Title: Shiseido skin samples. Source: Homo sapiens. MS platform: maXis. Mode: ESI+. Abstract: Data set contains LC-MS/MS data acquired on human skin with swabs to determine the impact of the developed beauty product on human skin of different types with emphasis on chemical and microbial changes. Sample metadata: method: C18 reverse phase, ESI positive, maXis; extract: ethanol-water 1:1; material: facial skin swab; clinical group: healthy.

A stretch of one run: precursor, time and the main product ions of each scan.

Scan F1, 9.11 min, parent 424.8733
```text
190.9006  0.22
190.9677  0.19
222.9082  0.41
240.8951  0.25
240.9199  0.63
244.8909  0.24
286.9829  0.28
291.1023  0.28
308.9041  0.28
309.9003  0.23
330.8801  0.23
342.8444  0.43
355.1454  0.23
356.8817  0.24
360.8534  1.00
376.8978  0.26
378.8218  0.25
379.8685  0.22
380.8543  0.18
385.8033  0.37
397.2297  0.18
422.3221  0.23
```

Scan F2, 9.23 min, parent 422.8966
```text
164.0837  0.06
223.9073  0.13
226.9447  0.04
240.9227  0.69
244.8884  0.28
245.8863  0.26
258.9286  0.20
262.8939  0.23
300.8907  0.22
302.8853  0.21
308.9011  0.38
314.1333  0.06
330.9333  0.28
342.8359  0.18
343.8413  0.27
360.8569  1.00
378.8564  0.49
378.8973  0.17
390.2174  0.30
402.8079  0.25
421.2155  0.15
```

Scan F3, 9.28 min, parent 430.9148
```text
137.1310  0.36
158.9601  0.22
177.0974  0.22
226.9501  1.00
227.9524  0.20
254.1401  0.32
290.8185  0.05
291.0794  0.05
294.9306  0.20
300.8894  0.24
336.3558  0.12
340.8768  0.17
344.8186  0.18
364.2283  0.19
382.8247  0.15
384.8478  0.12
387.2474  0.13
429.2840  0.35
429.3103  0.16
```

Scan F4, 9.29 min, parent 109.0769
```text
78.8395  0.07
82.0667  0.37
109.0758  1.00
```

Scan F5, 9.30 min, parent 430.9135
```text
90.9771  0.55
140.0216  0.03
226.9551  1.00
227.0021  0.22
227.9489  0.23
296.8727  0.11
300.8799  0.27
311.2920  0.28
340.8617  0.17
362.9292  0.34
368.8741  0.44
376.1907  0.09
386.8834  0.35
414.8784  0.34
428.2020  0.06
429.3097  0.07
```

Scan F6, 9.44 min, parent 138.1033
```text
81.1278  0.10
138.1048  1.00
```

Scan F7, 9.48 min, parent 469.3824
```text
104.9751  0.22
173.1519  0.13
176.9762  0.21
187.0017  0.19
213.1785  0.25
237.9683  0.28
284.8206  0.19
344.8165  0.10
346.8132  0.21
362.8199  0.24
422.7850  0.35
467.6905  0.07
469.3771  1.00
```

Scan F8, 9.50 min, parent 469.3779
```text
287.1718  0.22
296.9763  0.09
312.7827  0.11
335.1869  0.10
337.1422  0.15
362.8289  0.12
403.7793  0.11
423.7745  0.11
423.9616  0.08
469.3750  1.00
```

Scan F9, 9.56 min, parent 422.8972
```text
184.8899  0.19
216.9274  0.18
222.9105  0.45
222.9353  0.14
224.9014  0.15
226.9616  0.25
240.9199  1.00
258.9346  0.19
287.1156  0.17
298.8877  0.23
300.8943  0.18
308.9069  0.37
309.8911  0.09
310.9054  0.14
314.9787  0.07
342.8409  0.17
359.8522  0.22
360.8570  0.18
378.8321  0.11
421.1651  0.12
```

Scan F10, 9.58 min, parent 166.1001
```text
83.0618  0.17
124.0867  0.34
125.0834  0.59
166.0972  1.00
```

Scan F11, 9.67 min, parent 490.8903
```text
158.9647  0.27
206.0871  0.29
217.0822  0.28
222.9063  0.31
228.9509  0.33
240.9127  0.30
241.9232  0.22
262.9035  0.23
282.8734  0.25
308.9026  1.00
308.9379  0.25
322.8614  0.40
349.9023  0.27
363.0062  0.22
364.8186  0.30
376.8951  0.22
382.8431  0.31
418.8471  0.29
426.8258  0.33
444.8853  0.23
446.8602  0.25
447.9777  0.21
```

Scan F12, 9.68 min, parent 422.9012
```text
90.9782  0.46
157.0634  0.27
158.9606  0.17
216.9259  0.47
218.9230  0.30
222.9070  0.26
223.9102  0.17
226.9575  0.41
227.9476  0.12
240.9203  1.00
256.0927  0.12
278.9052  0.16
280.9066  0.24
286.9124  0.27
308.9073  0.34
310.9045  0.15
349.9086  0.14
358.8401  0.15
360.8522  0.16
360.9451  0.16
376.8945  0.25
378.8650  0.22
```

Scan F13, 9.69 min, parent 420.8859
```text
159.9669  0.24
222.9044  0.36
226.9448  0.11
240.9166  0.19
241.0910  0.04
252.9639  0.28
262.8983  0.31
308.9089  1.00
309.9214  0.27
340.3717  0.50
348.9018  0.35
354.9821  0.22
376.8889  0.79
378.8719  0.29
```

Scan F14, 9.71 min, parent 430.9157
```text
158.9774  0.19
161.0028  0.14
226.9503  1.00
226.9852  0.23
304.8651  0.13
315.9489  0.12
344.8142  0.10
362.8890  0.21
428.3501  0.12
429.2395  0.10
```

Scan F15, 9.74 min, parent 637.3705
```text
117.0943  0.14
121.0442  0.28
175.1409  0.34
226.9494  0.27
300.8859  0.17
310.2258  0.13
390.8520  0.14
423.8292  0.17
430.9168  0.13
457.2559  0.15
458.2677  0.17
461.8040  0.20
506.3474  0.16
515.3447  0.16
527.8527  0.12
558.7912  0.19
562.3734  0.14
564.4012  0.14
569.3873  1.00
570.3931  0.16
574.8751  0.13
618.7526  0.14
```

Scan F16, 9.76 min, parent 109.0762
```text
108.0778  0.20
109.0760  1.00
109.5674  0.04
```

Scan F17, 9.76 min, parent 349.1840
```text
175.1429  0.09
349.1844  1.00
```

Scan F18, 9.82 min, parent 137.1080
```text
136.0683  0.16
136.0952  0.30
137.1045  1.00
```

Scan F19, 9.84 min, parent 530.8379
```text
104.0057  0.27
113.1306  0.25
216.9223  0.21
226.9530  1.00
298.8722  0.05
367.0190  0.15
370.7122  0.07
395.9995  0.20
400.8405  0.09
422.8367  0.22
440.7707  0.33
465.2345  0.41
482.7717  0.08
482.9521  0.18
486.8842  0.12
487.3807  0.21
488.7626  0.04
```

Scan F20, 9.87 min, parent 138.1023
```text
105.6760  0.05
138.1023  1.00
```

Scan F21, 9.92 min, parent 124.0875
```text
83.0594  0.01
124.0874  1.00
```

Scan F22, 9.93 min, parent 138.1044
```text
137.0836  0.26
137.1069  0.65
138.1036  1.00
138.1311  0.11
```

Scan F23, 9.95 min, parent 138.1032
```text
97.0753  0.07
138.1019  1.00
```

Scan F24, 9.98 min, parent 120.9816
```text
84.9598  1.00
85.9651  0.02
102.9703  0.43
120.9807  0.36
```

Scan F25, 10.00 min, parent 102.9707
```text
79.0203  0.09
81.0107  0.02
84.9593  1.00
87.9438  0.01
88.0237  0.40
88.9444  0.01
90.0187  0.03
91.0255  0.02
97.0289  0.34
98.0286  0.02
100.0318  0.02
102.9699  0.30
```

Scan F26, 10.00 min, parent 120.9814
```text
84.9597  1.00
102.9705  0.43
103.9774  0.01
120.9812  0.31
```

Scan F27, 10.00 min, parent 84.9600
```text
84.9615  1.00
```
